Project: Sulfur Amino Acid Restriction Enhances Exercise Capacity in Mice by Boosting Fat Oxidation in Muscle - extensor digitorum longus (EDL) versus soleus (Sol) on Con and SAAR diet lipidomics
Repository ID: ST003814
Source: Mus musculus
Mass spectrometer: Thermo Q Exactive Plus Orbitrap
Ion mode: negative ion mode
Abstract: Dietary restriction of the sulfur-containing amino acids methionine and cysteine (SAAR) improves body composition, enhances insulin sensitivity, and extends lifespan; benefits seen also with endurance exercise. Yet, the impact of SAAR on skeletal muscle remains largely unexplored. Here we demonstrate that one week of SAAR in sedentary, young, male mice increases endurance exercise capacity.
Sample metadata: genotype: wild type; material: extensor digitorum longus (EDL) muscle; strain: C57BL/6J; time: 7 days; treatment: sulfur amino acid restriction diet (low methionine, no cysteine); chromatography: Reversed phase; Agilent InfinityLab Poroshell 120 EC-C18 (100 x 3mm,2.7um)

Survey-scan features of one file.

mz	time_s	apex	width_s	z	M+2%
477.468	1059	4.2e5	13	1	-
924.700	1059	1.8e5	15	-	-
645.561	1059	1.3e5	7	-	-
591.609	1060	6.8e5	39	-	-
754.694	1060	6.3e5	13	1	-
725.493	1060	4.8e5	28	2	-
748.989	1060	2.6e5	46	2	-
895.723	1060	1.8e5	14	1	-
784.705	1060	1.8e5	15	-	-
845.833	1060	1.4e5	14	-	-
771.759	1060	1.3e5	10	-	-
712.675	1062	2.0e5	8	-	-
713.643	1062	1.4e5	6	-	-
929.745	1062	1.4e5	20	-	-
757.672	1062	1.2e5	6	-	-
301.166	1062	1.2e5	41	-	-
737.495	1063	2.4e5	29	-	-
547.463	1063	2.2e5	13	-	-
991.813	1063	1.7e5	91	-	-
640.589	1063	1.5e5	21	-	-
736.489	1063	1.4e5	45	-	-
592.612	1064	3.1e5	38	1	-
617.625	1064	2.5e5	11	1	-
680.660	1064	2.4e5	10	-	-
738.503	1064	2.2e5	24	2	-
201.077	1064	1.4e5	24	-	-
621.583	1064	1.3e5	28	-	-
503.250	1064	1.3e5	32	-	-
947.711	1066	1.0e6	11	1	58
801.807	1066	8.2e5	11	1	18
974.726	1066	4.9e5	13	1	-
864.804	1066	3.2e5	10	1	-
837.785	1066	1.7e5	10	-	-
933.736	1066	1.2e5	24	1	-
994.793	1066	1.2e5	64	-	-
726.561	1067	4.0e5	10	1	-
725.671	1067	3.9e5	81	-	-
725.642	1067	3.0e5	10	-	-
698.625	1067	2.8e5	10	-	-
662.643	1067	1.8e5	10	-	-
959.753	1069	2.4e5	15	1	-
922.401	1069	1.4e5	11	1	-
611.458	1069	1.4e5	15	-	-
773.775	1069	1.3e5	25	-	-
825.640	1069	1.3e5	11	-	-
798.394	1070	4.2e5	13	1	46
905.744	1070	1.8e5	24	-	-
955.763	1070	1.3e5	15	-	-
831.606	1071	4.7e5	8	1	39
897.696	1071	3.3e5	13	1	42
958.746	1071	2.4e5	11	-	-
625.614	1071	2.2e5	28	-	-
810.612	1071	1.6e5	11	-	-
619.604	1071	1.2e5	35	-	-
795.592	1073	3.6e5	13	1	-
827.620	1073	1.5e5	10	-	-
794.727	1073	1.3e5	20	-	-
639.630	1074	3.3e5	22	1	-
683.595	1076	2.4e5	89	-	-
774.674	1076	1.3e5	7	-	-
631.640	1076	1.2e5	10	-	-
923.710	1077	9.0e5	11	1	53
768.709	1077	3.7e5	10	1	-
657.596	1077	2.5e5	25	1	32
798.720	1077	2.4e5	14	1	-
931.760	1077	2.1e5	22	-	-
696.633	1077	1.7e5	47	-	-
681.642	1077	1.2e5	25	-	-
725.689	1078	4.9e5	8	1	-
788.660	1078	3.0e5	82	1	-
491.484	1078	1.3e5	14	-	-
694.673	1080	7.1e5	10	1	-
779.595	1080	4.1e5	91	1	-
873.864	1080	2.9e5	18	1	-
939.850	1080	1.5e5	21	1	-
984.879	1080	1.1e5	17	-	-
723.725	1083	2.1e5	36	-	-
758.973	1083	2.1e5	13	1	-
913.895	1083	1.9e5	10	1	-
792.631	1083	1.4e5	8	-	-
949.726	1084	1.0e6	13	1	70
619.640	1084	9.0e5	38	1	11
976.742	1084	5.3e5	14	1	-
611.434	1084	3.3e5	21	1	-
625.474	1084	2.2e5	13	-	-
760.278	1084	1.7e5	31	-	-
760.312	1085	1.7e5	20	-	-
923.755	1087	3.1e5	13	1	-
760.297	1087	2.3e5	14	-	-
633.619	1087	1.5e5	39	-	-
684.602	1087	1.4e5	31	-	-
605.624	1088	3.4e5	42	1	-
808.741	1088	1.9e5	11	-	-
860.512	1090	4.5e5	13	1	-
907.760	1090	1.9e5	13	1	-
957.777	1090	1.5e5	15	1	-
999.777	1090	1.5e5	31	-	-
311.150	1090	1.3e5	95	-	-
782.724	1091	5.9e5	11	1	-
749.996	1091	1.2e5	14	-	-
738.699	1092	1.0e6	10	1	-
997.764	1092	5.3e5	98	-	-
724.487	1092	4.9e5	24	2	-
950.774	1092	3.8e5	18	1	-
723.480	1092	3.2e5	20	-	-
841.627	1092	3.0e5	232	-	-
981.858	1092	3.0e5	13	1	-
748.486	1092	2.8e5	24	2	-
879.832	1092	1.8e5	13	-	-
758.682	1092	1.2e5	7	-	-
843.854	1094	5.1e5	11	1	-
906.851	1094	3.4e5	11	1	-
505.499	1094	3.1e5	13	1	-
925.726	1094	2.4e5	13	1	64
933.775	1094	2.4e5	14	1	-
726.500	1094	2.1e5	21	2	-
714.654	1094	1.7e5	7	-	-
713.494	1094	1.4e5	15	-	-
655.617	1094	1.4e5	32	-	-
697.534	1095	5.8e5	8	1	-
965.760	1095	4.8e5	101	1	31
738.504	1095	2.3e5	20	1	-
995.788	1095	2.2e5	28	-	-
712.486	1095	1.2e5	8	-	-
823.624	1097	4.5e5	109	-	-
998.768	1097	3.5e5	92	-	-
723.982	1097	2.6e5	24	-	-
953.743	1097	2.1e5	27	1	-
747.479	1097	2.0e5	25	-	-
819.650	1097	1.7e5	47	-	-
993.788	1097	1.5e5	29	-	-
323.190	1097	1.2e5	84	-	-
978.755	1097	1.2e5	32	-	-
725.996	1098	2.8e5	24	1	-
659.671	1098	1.8e5	8	-	-
682.637	1098	1.8e5	35	1	-
750.700	1098	1.8e5	11	-	-
981.770	1098	1.6e5	106	1	-
751.692	1098	1.4e5	140	-	-
959.791	1098	1.3e5	17	-	-
625.449	1099	1.1e6	18	1	11
976.789	1099	3.6e5	17	1	22
634.659	1099	2.5e5	40	-	-
996.791	1099	1.6e5	29	-	-
696.656	1099	1.4e5	27	-	-
826.425	1101	5.3e5	13	1	38
950.433	1101	2.2e5	11	-	-
979.765	1102	1.2e5	20	-	-
667.662	1104	2.2e5	28	-	-
708.673	1104	1.3e5	88	-	-
702.618	1104	1.3e5	31	-	-
777.624	1104	1.2e5	10	-	-
915.911	1105	2.7e5	13	1	-
905.703	1105	1.2e5	15	-	-
752.717	1106	3.4e5	8	1	-
796.740	1106	2.8e5	13	1	-
681.677	1108	3.1e5	29	1	-
590.286	1109	2.4e5	8	-	-
699.645	1112	1.4e5	24	-	-
621.583	1112	1.2e5	7	-	-
764.714	1113	2.1e5	13	-	-
860.772	1113	1.7e5	13	1	-
661.687	1115	6.7e5	38	-	-
836.774	1115	1.4e5	15	-	-
635.562	1115	1.4e5	10	-	-
809.645	1116	2.1e5	8	1	-
829.590	1116	1.8e5	7	-	-
935.790	1116	1.7e5	10	-	-
863.693	1116	1.5e5	10	1	-
934.785	1116	1.4e5	11	-	-
737.704	1116	1.3e5	39	-	-
575.376	1117	2.1e5	18	1	-
934.735	1117	1.2e5	11	-	-
410.162	1117	1.2e5	54	-	-
633.656	1119	5.5e5	40	-	-
885.901	1119	4.7e5	11	1	21
810.756	1119	4.2e5	10	1	-
888.542	1119	3.3e5	11	-	-
948.898	1119	1.2e5	26	-	-
766.730	1120	5.0e5	10	1	17
662.690	1120	3.3e5	39	1	-
647.671	1122	3.8e5	24	1	-
523.537	1122	1.2e5	6	-	-
710.712	1122	1.2e5	25	-	-
676.707	1123	2.5e5	39	-	-
760.299	1123	1.8e5	10	1	-
778.730	1123	1.3e5	8	-	-
889.545	1123	1.1e5	10	-	-
725.564	1124	7.0e5	11	1	17
533.530	1124	1.9e5	13	-	-
701.718	1126	1.2e5	11	-	-
981.770	1127	1.4e5	33	-	-
881.475	1129	1.2e6	13	1	14
778.593	1129	5.3e5	47	-	-
854.456	1129	3.6e5	14	1	41
957.959	1129	2.1e5	14	1	-
469.284	1129	1.7e5	60	-	-
978.465	1129	1.4e5	10	-	-
739.520	1130	2.1e5	10	1	-
824.772	1130	1.6e5	17	-	-
